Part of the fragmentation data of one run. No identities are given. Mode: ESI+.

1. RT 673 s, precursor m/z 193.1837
74.0785;100, 102.0734;4, 113.0805;4, 117.0383;6, 117.0924;6, 118.0877;17, 118.0957;6, 119.0717;33, 134.0811;6, 146.0907;5, 157.0977;7

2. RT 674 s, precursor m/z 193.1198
74.0785;100, 102.0734;4, 117.0383;5, 118.0877;17, 119.0717;34, 134.0811;5, 157.0977;5

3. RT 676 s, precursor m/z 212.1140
62.0513;12, 81.0447;9, 88.0578;100, 91.0542;10, 106.9990;10, 107.9505;8, 108.0807;44, 123.0789;12, 126.0913;41, 132.0751;24, 145.0784;20, 150.0856;9, 154.0862;54, 156.0265;11

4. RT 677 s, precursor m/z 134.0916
59.0598;5, 72.0808;5, 80.0495;4, 81.0699;10, 86.0964;100, 87.0545;32, 87.0738;43, 88.0578;17, 93.0447;5, 107.0604;9, 116.1070;5

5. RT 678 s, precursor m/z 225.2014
62.9819;7, 74.0785;100, 76.0942;36, 84.0808;17, 86.0600;6, 88.0578;14, 89.0975;12, 92.0891;16, 96.9951;7, 100.0852;11, 104.0705;9, 121.0873;26, 131.1230;9, 135.0804;13

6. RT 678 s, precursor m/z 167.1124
58.0564;16, 59.0598;32, 76.0667;20, 77.0701;49, 81.0447;100, 88.0578;38, 103.0768;15, 106.0684;15, 107.0854;17, 119.0896;16, 121.0164;20, 122.0712;58, 139.0977;45, 149.0709;19

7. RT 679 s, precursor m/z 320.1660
81.0698;18, 83.0855;13, 84.0807;11, 88.0757;7, 91.0542;13, 93.0699;10, 96.9952;12, 109.0648;29, 126.0912;10, 127.0753;10, 137.0597;11, 141.0785;8, 154.0861;100, 182.0812;10

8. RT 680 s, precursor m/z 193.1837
69.0699;17, 72.0808;21, 74.0785;69, 83.0603;42, 88.0757;23, 115.0543;22, 115.9640;44, 116.0706;30, 117.0383;63, 117.0924;30, 119.0717;23, 133.9746;43, 134.0811;100, 146.0906;17

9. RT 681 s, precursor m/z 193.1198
72.0807;23, 74.0785;50, 83.0603;41, 86.0600;16, 88.0756;25, 95.0603;18, 115.9641;40, 116.0706;23, 117.0383;64, 117.0924;21, 133.9745;28, 134.0811;100, 146.0906;20, 156.9906;17

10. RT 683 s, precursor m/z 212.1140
67.0543;18, 76.0942;21, 81.0699;17, 88.0578;43, 91.0542;73, 95.0855;25, 106.9990;64, 108.0807;100, 124.1121;21, 126.0913;63, 130.1227;21, 136.0757;18, 154.0862;82, 156.0265;40

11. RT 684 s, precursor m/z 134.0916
72.0808;4, 80.0495;5, 81.0699;12, 86.0964;100, 87.0544;5, 87.0738;14, 93.0447;4, 107.0603;9, 116.1070;5

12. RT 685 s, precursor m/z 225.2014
56.0498;14, 62.9819;10, 74.0785;100, 76.0942;16, 84.0808;33, 86.0600;9, 91.0542;9, 93.0699;7, 96.9952;11, 104.0706;24, 121.0873;8, 122.0811;10, 135.0804;12, 180.1018;8

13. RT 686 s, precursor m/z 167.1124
59.0598;25, 77.0701;41, 81.0447;100, 88.0578;22, 103.0768;13, 106.0684;12, 107.0855;12, 119.0896;16, 121.0165;17, 122.0713;54, 124.0869;13, 139.0978;42, 149.0709;19, 150.0549;13

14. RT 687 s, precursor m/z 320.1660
74.0785;24, 81.0699;22, 83.0855;11, 84.0808;14, 91.0542;21, 93.0698;11, 96.9952;14, 109.0648;32, 126.0914;15, 127.0753;9, 128.9534;29, 137.0598;12, 141.0785;9, 154.0862;100

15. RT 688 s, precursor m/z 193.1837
72.0807;21, 74.0785;33, 83.0603;38, 86.0600;15, 88.0757;20, 95.0604;16, 95.0855;15, 107.0855;15, 115.9641;37, 116.0706;23, 116.9719;15, 117.0383;52, 133.9746;32, 134.0811;100

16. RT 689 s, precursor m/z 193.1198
69.0699;13, 72.0807;17, 74.0785;31, 83.0603;35, 86.0600;19, 88.0757;19, 115.0542;17, 115.9640;38, 116.0705;20, 116.9718;13, 117.0383;48, 122.0712;13, 133.9746;32, 134.0811;100

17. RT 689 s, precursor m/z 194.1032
56.0498;13, 57.0338;8, 58.0654;25, 74.0600;11, 102.0549;12, 107.0491;7, 118.0318;10, 118.0958;45, 135.0440;100, 147.0940;33, 148.1120;15, 149.0596;7, 176.0705;8, 176.1069;12

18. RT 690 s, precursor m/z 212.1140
81.0698;29, 83.0855;23, 91.0542;69, 96.0444;23, 106.9990;40, 107.0855;32, 108.0807;100, 114.0548;21, 120.0807;24, 124.1121;39, 126.0913;71, 130.1226;32, 136.0757;23, 154.0862;95

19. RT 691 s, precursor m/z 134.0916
72.0808;4, 80.0494;5, 81.0699;13, 86.0964;100, 87.0544;5, 87.0738;17, 93.0447;4, 107.0603;11, 116.1070;6

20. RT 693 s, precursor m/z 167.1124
59.0598;27, 77.0701;50, 81.0447;100, 88.0578;18, 103.0768;17, 107.0855;15, 119.0896;14, 121.0165;21, 122.0713;52, 139.0270;14, 139.0977;49, 140.0818;14, 149.0709;19, 150.0549;15

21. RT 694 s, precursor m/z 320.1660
69.0699;12, 74.0785;13, 81.0699;22, 83.0854;9, 84.0808;10, 91.0542;22, 96.9952;15, 109.0648;25, 126.0913;15, 127.0753;13, 128.9534;61, 137.0596;18, 141.0784;15, 154.0862;100

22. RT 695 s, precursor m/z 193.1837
72.0808;16, 74.0785;19, 83.0603;32, 88.0578;62, 88.0757;29, 95.0603;16, 107.0854;16, 115.9641;33, 116.0706;23, 117.0383;50, 119.0855;18, 133.9745;25, 134.0811;100, 163.0889;35

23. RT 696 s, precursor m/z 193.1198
72.0807;18, 74.0785;18, 83.0603;31, 86.0600;19, 88.0578;66, 88.0757;28, 115.0542;22, 115.9641;32, 116.0706;23, 117.0383;57, 133.9745;30, 134.0811;100, 146.1181;15, 163.0889;42

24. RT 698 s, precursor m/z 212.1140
88.0578;100, 91.0542;44, 101.0611;18, 103.0768;16, 106.9990;19, 107.0855;24, 108.0807;75, 115.0880;13, 124.1121;20, 126.0913;38, 130.1226;15, 132.0751;25, 145.0784;38, 154.0862;52

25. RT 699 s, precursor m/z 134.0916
76.0385;5, 80.0494;7, 81.0699;14, 86.0964;100, 87.0738;16, 87.0828;54, 87.0908;22, 88.0667;9, 88.0942;19, 93.0650;14, 107.0603;12, 116.1069;6, 117.0650;7, 134.0915;15

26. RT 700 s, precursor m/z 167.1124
59.0598;29, 77.0701;59, 81.0447;100, 88.0578;15, 103.0768;30, 106.0684;17, 107.0855;15, 119.0896;15, 121.0165;19, 122.0712;48, 124.0870;14, 139.0977;39, 140.0818;14, 149.0709;18

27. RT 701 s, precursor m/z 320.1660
74.0785;13, 81.0699;20, 83.0855;12, 84.0808;17, 91.0542;20, 93.0699;13, 96.9952;19, 109.0647;31, 126.0913;13, 127.0753;10, 128.9534;34, 137.0597;17, 141.0785;10, 154.0862;100

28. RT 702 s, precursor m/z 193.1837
69.0699;15, 72.0444;11, 74.0786;15, 83.0603;22, 86.0600;13, 88.0578;34, 88.0757;19, 115.9641;30, 116.0706;26, 117.0383;53, 119.0855;11, 133.9746;24, 134.0811;100, 163.0889;17

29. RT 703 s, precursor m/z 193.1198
74.0785;19, 83.0603;33, 86.0600;17, 88.0578;28, 88.0756;17, 103.0687;13, 104.0706;13, 115.0542;12, 115.9641;40, 116.0706;23, 117.0383;56, 133.9746;27, 134.0811;100, 163.0889;21

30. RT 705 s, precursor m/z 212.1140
63.0353;8, 88.0578;100, 91.0542;13, 95.0855;5, 101.0611;13, 103.0768;6, 107.0855;5, 108.0807;20, 126.0913;10, 130.1226;5, 132.0750;27, 145.0783;34, 150.0856;13, 154.0861;16

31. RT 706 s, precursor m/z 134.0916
72.0807;4, 80.0494;5, 81.0699;13, 86.0964;100, 87.0738;20, 87.0828;20, 87.0908;6, 88.0941;6, 93.0447;5, 93.0650;4, 107.0603;9, 116.1070;6, 134.0915;5

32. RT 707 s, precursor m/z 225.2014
56.0497;11, 73.0752;49, 74.0785;100, 76.0941;6, 84.0807;20, 86.0600;6, 95.0854;5, 96.9951;7, 104.0705;17, 122.0811;10, 135.0803;4

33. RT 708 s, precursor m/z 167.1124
59.0597;99, 76.0303;23, 77.0700;100, 81.0447;68, 88.0577;32, 103.0767;28, 106.0683;65, 118.0957;15, 119.0896;15, 121.0164;14, 122.0712;45, 139.0977;36, 149.0709;16, 150.0855;51

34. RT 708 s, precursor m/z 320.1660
58.0654;10, 74.0785;11, 81.0699;24, 83.0855;29, 84.0808;11, 88.0757;17, 91.0542;15, 96.9951;16, 109.0647;23, 137.0598;17, 141.0784;10, 154.0861;100, 182.0811;10, 201.1119;22

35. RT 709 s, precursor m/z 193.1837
74.0785;23, 83.0603;39, 86.0600;13, 88.0578;21, 91.0542;13, 104.0706;17, 115.9641;43, 116.0706;25, 117.0383;47, 119.0855;15, 133.9746;36, 134.0811;100, 156.9906;15, 163.0889;15

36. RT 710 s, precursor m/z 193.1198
69.0699;15, 74.0785;19, 83.0603;34, 86.0600;16, 88.0578;20, 115.9640;47, 116.0706;34, 117.0383;45, 131.0712;15, 133.9746;31, 134.0811;100, 148.0869;14, 156.9906;16, 163.0889;14

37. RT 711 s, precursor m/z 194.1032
58.0654;23, 107.0491;8, 118.0318;6, 118.0958;9, 135.0440;100, 147.0940;7, 148.1120;7, 176.0705;6, 176.1069;6

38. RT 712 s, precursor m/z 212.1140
63.0353;9, 74.0785;7, 88.0578;100, 91.0542;14, 101.0612;10, 103.0768;9, 108.0807;26, 124.1121;8, 126.0913;14, 130.1226;9, 132.0750;25, 145.0784;23, 150.0855;8, 154.0861;16

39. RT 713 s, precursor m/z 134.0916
80.0494;8, 81.0699;13, 86.0964;100, 87.0544;31, 87.0738;14, 87.0818;6, 88.0384;27, 88.0578;10, 88.0942;6, 89.0418;12, 105.0650;6, 107.0604;13, 116.1069;6, 117.0924;8

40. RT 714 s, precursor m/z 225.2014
56.0498;26, 73.0752;35, 74.0785;100, 76.0942;15, 84.0808;61, 85.0760;10, 86.0600;16, 86.0704;15, 87.0545;20, 88.0578;28, 95.0855;13, 96.9952;16, 104.0705;42, 122.0811;16

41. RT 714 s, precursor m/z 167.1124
59.0598;34, 62.0513;8, 77.0701;8, 81.0447;6, 88.0578;17, 90.0620;7, 103.0768;11, 106.0683;100, 118.0957;20, 120.1000;9, 120.1033;9, 150.0856;11, 167.1088;8

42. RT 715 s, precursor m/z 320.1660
67.0542;8, 74.0785;21, 81.0699;24, 83.0854;16, 88.0757;14, 91.0542;17, 96.9951;21, 109.0647;26, 126.0912;12, 137.0597;15, 140.0785;12, 141.0784;22, 154.0861;100, 259.1825;16

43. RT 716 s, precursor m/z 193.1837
72.0718;100, 73.0752;22, 74.0785;10, 83.0603;7, 115.9640;9, 117.0383;17, 131.0711;4, 133.9746;7, 134.0811;18

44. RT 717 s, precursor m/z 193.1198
72.0718;100, 73.0752;21, 74.0785;10, 83.0603;7, 115.9641;6, 117.0383;17, 131.0711;5, 133.9746;6, 134.0811;16

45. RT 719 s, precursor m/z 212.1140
55.0545;16, 67.0542;16, 74.0785;33, 88.0578;33, 91.0542;54, 108.0807;100, 119.0717;19, 122.0098;73, 124.1120;23, 126.0913;42, 130.1226;18, 152.1069;17, 154.0861;67, 201.0020;28

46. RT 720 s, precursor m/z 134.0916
80.0494;6, 81.0698;14, 86.0510;4, 86.0964;100, 87.0544;8, 87.0738;15, 87.0818;9, 88.0384;5, 88.0578;7, 93.0447;5, 107.0603;12, 116.0891;5, 116.1070;7

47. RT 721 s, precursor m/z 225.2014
56.0498;29, 59.0598;28, 62.9819;26, 73.0752;24, 74.0785;100, 76.0942;19, 77.0700;18, 84.0807;98, 86.0600;25, 88.0578;75, 96.9951;22, 104.0705;56, 122.0811;22, 135.0666;42

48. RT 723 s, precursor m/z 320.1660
58.0653;8, 74.0785;27, 81.0698;26, 83.0854;19, 84.0807;18, 88.0756;23, 91.0541;20, 93.0699;6, 96.9951;23, 109.0648;41, 137.0595;7, 141.0784;21, 154.0861;100, 182.0809;13

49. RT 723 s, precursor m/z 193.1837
72.0718;100, 73.0752;23, 74.0785;29, 83.0603;20, 88.0757;8, 95.0603;9, 115.9640;25, 116.0705;9, 117.0383;47, 118.0877;8, 133.9746;16, 134.0811;60, 148.0868;9, 156.9906;8

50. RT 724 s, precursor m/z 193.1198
69.0699;13, 72.0718;100, 73.0752;25, 74.0785;46, 83.0603;46, 86.0600;15, 88.0756;14, 115.9640;36, 116.0705;18, 117.0382;63, 122.0712;16, 133.9746;29, 134.0811;73, 146.0956;15

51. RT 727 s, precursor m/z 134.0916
58.0281;37, 81.0698;15, 86.0510;52, 86.0964;100, 87.0544;13, 87.0738;18, 87.0818;38, 87.0908;13, 88.0578;54, 88.0941;17, 90.0734;19, 116.0801;32, 116.0891;51, 134.0906;33

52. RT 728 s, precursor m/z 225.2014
59.0598;40, 62.9819;14, 73.0389;11, 73.0752;16, 74.0785;45, 77.0701;22, 84.0808;47, 86.0600;13, 88.0578;100, 91.0493;27, 104.0706;18, 106.0684;12, 135.0666;62, 143.0628;25

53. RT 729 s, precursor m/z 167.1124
59.0598;55, 72.0629;26, 87.0819;25, 88.0578;59, 90.0620;27, 101.0611;38, 102.1009;27, 105.0924;40, 106.0683;89, 118.0957;74, 120.1001;33, 120.1114;100, 149.1097;69, 167.1088;30

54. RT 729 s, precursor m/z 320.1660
58.0654;7, 74.0786;31, 81.0698;20, 83.0854;14, 84.0807;14, 88.0756;18, 91.0542;18, 93.0698;15, 96.9952;22, 109.0648;36, 115.0057;11, 126.0913;18, 141.0785;22, 154.0862;100

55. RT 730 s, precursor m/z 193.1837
69.0699;17, 72.0718;27, 74.0785;37, 83.0603;47, 88.0757;23, 88.0942;22, 107.0854;16, 115.9640;37, 116.0705;28, 117.0383;45, 133.9745;30, 134.0811;100, 148.0868;20, 149.0371;19

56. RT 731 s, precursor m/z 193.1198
72.0718;24, 74.0785;39, 83.0603;35, 86.0600;22, 88.0757;22, 88.0941;17, 115.9641;33, 116.0705;28, 117.0383;38, 133.9746;38, 134.0811;100, 148.0867;16, 156.9906;16, 157.0977;16

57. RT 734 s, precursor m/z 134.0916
58.0282;6, 80.0494;6, 81.0698;16, 86.0964;100, 87.0544;4, 87.0738;16, 87.0819;19, 88.0578;6, 93.0447;5, 107.0603;12, 116.0801;8, 116.1070;6

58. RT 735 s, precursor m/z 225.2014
56.0498;27, 59.0598;33, 62.9818;16, 74.0785;67, 77.0701;100, 84.0807;70, 86.0600;18, 87.0544;30, 88.0578;65, 104.0705;52, 122.0811;22, 134.0632;65, 135.0665;38, 135.0803;20

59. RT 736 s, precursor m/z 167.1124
59.0598;25, 59.0679;27, 72.0628;14, 77.0700;22, 81.0447;18, 87.0819;14, 101.0611;22, 102.1009;100, 103.0767;11, 105.0924;22, 106.0683;28, 119.0717;11, 120.1114;72, 149.1096;50

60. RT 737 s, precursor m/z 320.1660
74.0785;62, 81.0699;26, 83.0855;20, 84.0807;12, 88.0756;12, 91.0542;15, 96.9951;23, 109.0648;46, 117.1037;27, 126.0913;14, 128.9534;60, 137.0598;17, 141.0784;14, 154.0861;100

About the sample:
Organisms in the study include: Mus musculus, Saccharomyces cerevisiae
Acquired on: Q Exactive Plus
Study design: Raw LC-MS data supporting a metabolite annotation tool (NetID) applied to yeast and mouse liver, including isotope labeling experiments.
Preparation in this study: Q Exactive Plus LC-MS, positive mode full-scan MS1.
This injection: method: positive mode
Study: Raw data files for NetID manuscript
Accession: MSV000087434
